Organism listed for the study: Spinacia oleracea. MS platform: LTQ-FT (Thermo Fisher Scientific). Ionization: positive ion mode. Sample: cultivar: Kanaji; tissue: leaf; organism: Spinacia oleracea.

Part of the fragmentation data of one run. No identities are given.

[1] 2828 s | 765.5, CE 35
748.0 88
746.5 46
736.0 141
730.3 280
701.7 25
673.2 26
667.6 89
664.2 52
661.5 159
624.5 105
621.3 293
587.0 27
586.3 999
585.4 303
573.3 94
568.4 108
539.5 77
505.5 100
494.6 170
491.4 30
486.6 38
476.3 52
470.3 95
447.8 36
440.7 47
361.2 110
338.5 42
336.5 75
333.2 150
328.5 27
309.5 25
261.3 115
256.4 44
242.3 46
227.2 68
217.3 48

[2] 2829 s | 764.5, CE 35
729.3 201
585.3 999
567.3 216
503.5 25
493.4 112
475.4 31
463.3 21
423.4 23
385.7 27
344.9 26
337.3 36
335.3 82
333.4 22
309.3 22
307.3 80
299.3 32
231.2 22

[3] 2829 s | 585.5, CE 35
567.3 999
557.3 41
549.5 70
529.5 70
515.3 75
511.4 217
501.3 62
497.4 66
493.3 599
489.4 59
487.4 109
475.5 266
473.4 66
461.3 67
459.4 48
457.4 54
447.3 65
409.4 65
405.3 42
401.4 39
395.3 70
369.3 47
367.4 44
355.3 60
351.4 48
349.4 39
341.3 68
337.4 62
335.3 81
327.3 43
309.2 51
307.2 57
295.3 43
241.3 50
187.1 47
185.3 55

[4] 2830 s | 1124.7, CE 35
1106.6 246
1105.6 235
1096.6 40
1095.6 32
1067.6 53
1066.6 962
1065.6 999
1038.5 71
1037.5 50
995.5 89
994.5 95
864.5 36
863.5 39

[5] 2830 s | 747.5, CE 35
729.4 254
728.5 55
711.4 218
704.2 31
703.0 70
693.4 159
683.9 32
681.2 33
675.6 33
669.5 92
657.3 32
651.4 36
641.1 42
637.8 37
621.7 33
615.9 39
609.8 27
593.1 40
585.4 999
567.5 47
566.3 26
565.5 45
547.8 38
487.6 41
461.4 64
443.4 38
441.3 28
405.1 30
391.4 29
389.6 28
387.3 56
369.2 28
362.3 33
351.4 29
328.3 30
247.1 40

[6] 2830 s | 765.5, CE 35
748.0 42
729.9 124
719.1 100
627.6 72
603.6 37
593.5 146
586.5 999
585.3 729
568.4 373
516.5 52
512.6 139
502.5 159
501.3 39
476.3 168
466.6 92
460.3 57
445.4 52
420.5 42
409.0 140
407.4 55
386.4 95
380.6 146
359.0 52
354.2 39
342.6 177
340.4 143
339.3 62
336.3 72
335.4 142
328.4 78
310.6 40
309.4 67
302.5 121
285.3 134
260.4 107
231.4 49

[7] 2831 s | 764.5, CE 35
729.6 71
728.9 52
585.4 999
567.4 152
493.4 65
491.4 20
489.2 25
487.5 32
475.3 28
387.3 27
337.2 34
335.1 55
333.3 21
307.3 40
305.2 22
263.3 25

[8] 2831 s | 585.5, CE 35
567.4 999
549.4 85
529.4 48
515.4 57
511.4 256
503.4 50
501.4 102
493.4 543
489.5 72
487.5 106
475.4 278
473.3 55
463.3 47
461.3 105
437.2 45
433.4 53
423.5 54
417.3 46
411.4 46
409.4 54
407.3 49
395.3 59
381.3 51
379.2 45
365.3 47
355.3 59
341.3 45
337.3 77
335.4 77
323.4 58
315.4 48
309.3 88
307.3 71
241.3 55
227.2 53
213.2 85

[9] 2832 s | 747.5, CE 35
730.1 27
729.5 361
728.8 118
711.4 127
693.6 118
675.4 20
672.9 98
669.4 50
653.4 23
651.2 65
637.3 40
627.6 26
619.5 47
607.4 30
605.4 28
599.5 34
585.5 999
583.6 57
567.4 73
549.3 28
525.4 47
516.6 40
479.1 34
477.3 84
469.3 34
405.4 65
377.2 93
369.4 64
361.4 31
334.9 22
323.4 43
321.4 22
319.0 36
307.2 33
269.2 31
232.9 48

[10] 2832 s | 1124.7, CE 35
1106.6 268
1105.6 74
1096.6 33
1067.6 67
1066.6 999
1065.7 354
1062.6 24
1038.6 62
995.6 88
994.5 28
949.7 23
864.5 38

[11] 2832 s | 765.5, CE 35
747.7 82
730.1 93
586.5 999
585.3 245
582.8 23
568.6 63
567.4 38
541.1 46
535.2 30
532.5 51
528.0 46
525.0 26
516.2 51
502.5 23
498.2 21
494.1 49
464.5 26
462.5 22
450.5 57
437.8 99
432.3 30
378.3 33
367.1 53
349.5 111
341.5 29
338.4 58
307.3 78
299.4 21
293.3 70
283.3 21
271.8 46
242.1 106

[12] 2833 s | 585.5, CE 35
567.4 999
549.5 79
543.4 46
529.5 87
515.3 94
511.4 291
501.4 98
493.3 620
487.4 116
475.5 190
474.8 47
473.4 57
461.4 95
457.3 50
447.4 63
409.4 62
395.3 71
393.3 46
381.3 81
373.4 65
355.4 53
351.3 51
341.4 47
337.3 63
335.3 84
333.3 68
327.3 45
323.2 69
309.4 103
299.3 46
281.4 45
259.2 67
241.2 63
215.2 51
213.2 47
187.3 51

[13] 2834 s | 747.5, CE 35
729.5 360
728.9 102
711.3 144
693.4 207
680.7 50
675.6 95
672.6 111
669.2 75
655.3 54
651.6 71
621.3 36
616.4 31
601.6 44
585.4 999
583.5 57
573.3 32
571.6 35
567.4 30
554.0 59
547.6 56
543.5 30
527.4 53
523.3 49
493.6 38
461.2 33
451.4 51
433.2 43
431.3 29
405.2 58
398.1 33
363.5 35
345.1 36
336.3 32
307.1 48
279.2 46
237.1 40

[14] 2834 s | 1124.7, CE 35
1106.6 263
1105.6 212
1096.6 33
1095.6 34
1067.6 41
1066.6 999
1065.6 940
1062.7 25
1038.6 66
1037.6 51
995.6 85
994.6 86
949.7 20
948.6 20
899.5 23
898.4 25
864.5 37
863.4 49

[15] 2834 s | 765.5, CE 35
746.9 112
730.2 256
729.2 38
719.8 59
648.0 43
647.1 75
590.4 96
586.6 999
585.5 237
584.6 98
568.7 114
567.3 174
530.2 107
494.4 69
467.2 40
460.3 109
457.6 79
452.5 44
449.9 39
444.4 43
395.1 39
394.1 65
390.2 46
387.1 53
378.4 69
377.0 86
375.1 63
357.3 109
336.1 44
335.2 162
334.3 79
311.9 37
307.2 122
277.3 52
273.5 69
243.2 43

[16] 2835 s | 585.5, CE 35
567.5 999
549.4 75
529.4 67
515.4 67
511.4 204
501.4 85
493.4 474
489.4 43
487.4 96
475.3 278
473.4 59
461.4 79
457.4 41
447.3 44
433.3 35
423.4 34
405.3 35
403.3 40
395.4 72
381.4 68
355.2 55
353.3 43
351.4 37
341.2 51
337.4 52
335.2 43
333.3 43
323.3 45
309.4 65
307.4 53
283.4 36
281.3 38
255.3 37
241.2 40
213.2 39
173.3 36

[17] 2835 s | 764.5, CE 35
729.4 36
728.7 36
585.4 999
567.4 179
527.6 28
515.3 32
511.4 55
493.5 125
475.4 91
473.3 23
466.8 22
461.4 54
457.3 26
411.3 21
409.3 21
405.2 23
387.4 23
335.2 74
307.3 41

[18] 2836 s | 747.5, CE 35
729.3 505
728.5 32
724.8 22
711.3 116
693.6 203
675.4 68
669.3 104
666.8 37
660.8 52
657.6 24
651.5 25
627.6 52
607.2 23
599.5 30
585.4 999
583.4 86
567.3 35
531.2 30
503.2 51
484.7 33
479.0 110
443.4 100
415.3 26
405.1 45
387.2 43
383.2 28
369.4 20
361.3 25
335.2 35
278.7 29
269.6 35
261.4 33
259.2 20
237.3 21
227.3 30
211.3 39

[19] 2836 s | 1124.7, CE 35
1107.7 24
1106.6 254
1105.6 117
1096.6 35
1095.6 23
1067.5 65
1066.5 999
1065.5 547
1038.6 59
1037.6 26
995.6 81
994.5 54
864.4 26
863.5 31

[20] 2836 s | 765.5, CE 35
747.4 162
743.3 97
730.2 257
702.2 89
691.0 108
687.2 28
645.4 41
586.3 999
574.6 60
568.3 563
567.1 54
553.3 53
542.4 53
518.9 31
513.4 51
502.1 69
494.1 97
482.2 75
451.1 58
432.3 31
394.1 60
392.5 48
384.3 31
340.4 38
338.5 40
337.5 84
336.3 45
327.2 28
308.4 28
307.3 27
301.4 120
271.2 42
260.5 43
258.6 28
239.3 67
238.5 46

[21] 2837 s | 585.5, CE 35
567.4 999
549.3 107
529.5 75
515.4 71
511.4 247
503.5 51
501.4 133
497.4 57
493.4 685
489.4 80
487.3 108
475.4 290
473.4 58
461.4 115
447.4 94
423.4 58
419.4 58
411.3 63
405.2 48
397.4 48
395.3 91
383.4 49
355.4 58
353.3 48
341.4 50
337.3 55
335.3 68
323.3 54
317.3 52
313.3 67
311.3 48
309.3 81
269.2 48
241.2 66
227.2 60
213.3 70

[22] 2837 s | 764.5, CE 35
746.6 24
729.3 144
711.7 22
693.3 23
585.4 999
567.4 208
529.3 48
511.6 75
503.5 30
501.4 27
497.3 38
493.4 79
475.5 33
461.2 24
433.3 29
337.2 29
335.3 76
309.4 21
307.1 46
303.2 22
261.2 26
259.2 23
229.1 20

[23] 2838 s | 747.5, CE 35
729.4 487
711.4 354
693.3 168
675.6 76
673.1 32
669.3 77
657.7 30
651.4 51
639.5 37
621.3 25
609.5 63
599.4 37
597.4 35
586.0 36
585.4 999
583.4 42
567.4 77
554.1 33
535.3 34
515.3 72
503.4 58
479.1 43
475.4 42
469.4 41
461.3 38
451.2 51
449.4 30
423.3 30
405.3 68
387.4 42
369.3 27
359.1 46
327.0 41
323.4 59
297.1 25
259.4 40

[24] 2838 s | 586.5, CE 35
568.5 459
567.4 999
550.5 53
549.5 84
529.4 89
515.3 113
512.5 88
511.4 249
501.3 102
494.4 302
493.3 645
489.4 61
487.4 96
476.4 118
475.4 281
473.3 80
447.4 51
423.3 48
409.3 50
407.4 47
395.4 69
369.4 53
365.4 54
355.3 54
351.4 64
341.2 58
337.4 73
335.4 55
333.2 72
327.3 54
323.4 53
309.3 63
241.2 65
227.3 48
215.3 57
199.1 48

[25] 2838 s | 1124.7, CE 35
1106.6 268
1105.6 132
1096.6 33
1067.5 48
1066.6 999
1065.6 577
1038.6 61
1037.6 27
995.6 85
994.5 51
949.7 21
864.5 33
863.4 31

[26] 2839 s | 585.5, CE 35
567.5 999
549.2 71
543.3 46
539.5 45
529.4 102
515.3 76
511.4 291
501.4 141
493.4 594
489.4 50
487.4 78
475.4 274
473.3 59
461.4 89
447.4 58
423.5 51
419.4 48
409.3 45
405.3 56
397.4 47
395.4 54
383.3 43
381.4 64
355.3 51
337.3 72
335.2 68
333.3 60
327.3 48
309.3 56
307.2 73
297.2 46
295.4 45
255.4 52
241.3 47
213.2 46
199.3 47

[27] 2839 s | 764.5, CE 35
746.2 25
729.3 127
585.5 999
584.8 146
567.4 251
493.5 57
479.2 23
475.4 67
473.5 22
375.4 23
365.4 29
337.3 25
335.3 94
309.4 22
307.3 61
299.5 28
241.3 23

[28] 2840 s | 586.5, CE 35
568.4 481
567.4 999
550.5 50
549.4 83
529.4 93
515.3 93
512.4 102
511.3 274
502.4 52
501.3 120
494.4 310
493.4 673
489.4 55
488.4 63
487.3 105
476.4 111
475.4 303
473.3 95
461.3 88
395.4 84
383.4 57
381.4 62
355.4 68
337.3 68
335.3 64
327.3 65
313.3 57
309.4 79
307.3 62
295.3 51
241.3 67
227.1 52
213.3 65
199.2 58
187.1 64
185.2 54

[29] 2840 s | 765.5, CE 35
747.4 79
730.6 39
729.7 79
677.5 21
649.5 21
636.9 57
635.4 56
586.5 999
585.6 47
571.4 81
568.5 178
567.2 67
562.5 33
550.8 65
516.5 49
494.6 68
489.2 63
488.2 98
483.7 25
476.3 63
463.5 42
421.3 43
395.0 27
389.3 29
344.5 28
336.2 131
335.2 74
259.2 47

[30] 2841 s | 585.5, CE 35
567.4 999
549.5 98
543.4 45
529.5 80
515.4 97
511.4 272
501.4 75
493.3 700
489.3 47
487.4 135
475.3 280
473.4 71
461.3 68
447.4 56
423.3 59
405.2 54
395.3 105
383.3 57
379.3 44
369.4 51
355.2 66
353.3 49
351.4 53
341.2 47
337.3 69
335.4 69
327.3 51
323.4 59
309.3 77
307.3 50
295.2 46
269.2 59
253.2 44
241.3 56
215.2 57
213.2 59

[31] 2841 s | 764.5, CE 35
729.3 119
693.3 30
585.4 999
567.3 177
529.6 23
515.3 29
511.6 31
503.3 30
493.5 77
489.2 24
487.6 21
475.3 26
395.3 24
337.4 63
335.3 92
309.3 25
307.3 49
287.6 21

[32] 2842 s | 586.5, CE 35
568.4 483
567.4 999
549.3 91
530.4 51
529.4 82
515.3 60
512.5 130
511.4 270
501.4 94
494.4 274
493.4 674
489.3 51
487.4 99
476.4 98
475.3 258
474.5 49
473.4 70
461.2 99
447.5 56
409.2 61
395.4 83
381.3 59
369.4 49
355.3 54
337.4 56
335.3 64
327.4 54
323.3 49
309.3 78
307.4 53
295.4 50
269.3 48
241.3 65
215.3 55
213.4 80
185.3 48

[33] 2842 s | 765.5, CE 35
748.6 40
747.7 244
730.3 188
712.6 32
695.4 29
667.4 92
662.6 71
660.4 66
654.4 62
625.5 40
586.8 82
586.1 999
568.4 95
567.6 54
557.4 74
539.6 84
532.4 38
502.7 187
476.2 136
475.5 26
470.6 30
441.4 101
418.6 52
412.1 31
387.4 161
380.2 65
377.6 45
363.2 24
335.5 51
331.4 72
308.7 119
281.4 26
268.1 100
249.5 48
227.3 46
217.5 63

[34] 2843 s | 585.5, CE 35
567.4 999
549.4 50
531.3 54
529.5 89
515.5 54
511.4 278
503.2 44
501.4 93
493.4 559
487.4 98
475.4 249
473.4 79
461.4 97
447.3 58
445.4 48
433.4 42
423.3 45
409.3 58
395.5 60
393.3 44
391.3 41
367.3 48
355.4 44
341.3 51
337.3 62
335.2 87
323.4 48
313.3 46
309.4 71
307.3 58
287.4 50
265.3 44
241.2 41
215.2 41
213.3 50
199.3 52

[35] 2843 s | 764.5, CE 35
729.2 121
585.4 999
567.3 169
515.4 23
493.5 33
489.5 21
475.4 35
379.4 24
337.2 33
335.4 99
307.2 37
261.5 21

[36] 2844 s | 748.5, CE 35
736.4 114
730.2 999
712.3 259
694.5 133
676.1 55
670.3 50
658.3 31
652.4 26
636.7 31
628.4 69
624.6 38
622.3 53
607.3 171
589.4 795
586.5 696
585.7 121
584.8 41
576.6 35
568.5 67
537.1 29
532.4 40
480.4 29
474.7 31
470.0 56
420.2 42
415.1 23
406.4 40
392.5 35
378.2 56
348.4 37
343.3 31
313.6 41
308.3 39
277.2 35
249.1 50
231.1 46

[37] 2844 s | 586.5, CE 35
568.4 728
567.4 999
550.4 92
549.5 101
529.3 81
516.4 62
515.0 81
512.4 160
511.3 256
501.4 113
494.4 406
493.4 657
489.4 100
487.4 85
476.4 139
475.3 283
473.4 96
462.3 64
461.3 107
447.3 74
433.3 71
419.4 66
397.4 81
395.2 118
383.5 65
381.5 74
377.3 68
355.2 98
351.3 84
337.4 82
335.3 75
313.3 67
309.4 98
255.3 82
213.3 104
199.3 67

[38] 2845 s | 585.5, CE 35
567.4 999
549.3 73
539.3 45
531.3 47
529.4 92
527.4 41
515.3 75
511.4 235
501.4 106
493.3 554
489.5 62
487.4 93
475.4 225
473.4 53
461.3 109
447.3 48
429.4 52
415.4 50
409.4 58
405.3 46
395.4 69
381.4 52
355.2 55
337.4 67
335.4 47
327.3 44
323.1 44
313.4 47
309.3 69
295.3 44
259.2 42
253.3 52
241.3 44
215.3 41
213.3 56
187.2 42

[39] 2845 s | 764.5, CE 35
729.2 123
711.5 24
585.5 999
567.3 143
515.3 28
511.4 28
493.5 71
475.4 55
447.5 29
369.2 24
337.4 46
335.2 51
333.3 23
309.4 35
307.2 32
305.3 20

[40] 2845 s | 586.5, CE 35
568.4 535
567.4 999
550.5 56
549.4 87
529.4 86
515.4 64
512.5 124
511.4 258
501.4 87
494.4 384
493.4 637
487.4 95
476.4 128
475.4 234
474.6 66
473.4 77
461.3 68
457.5 56
447.4 53
409.3 52
395.4 79
383.4 64
381.3 48
355.4 73
351.3 59
341.4 56
337.3 73
335.4 54
327.2 55
323.2 62
309.2 98
307.4 56
269.3 55
255.4 52
213.3 67
199.2 56
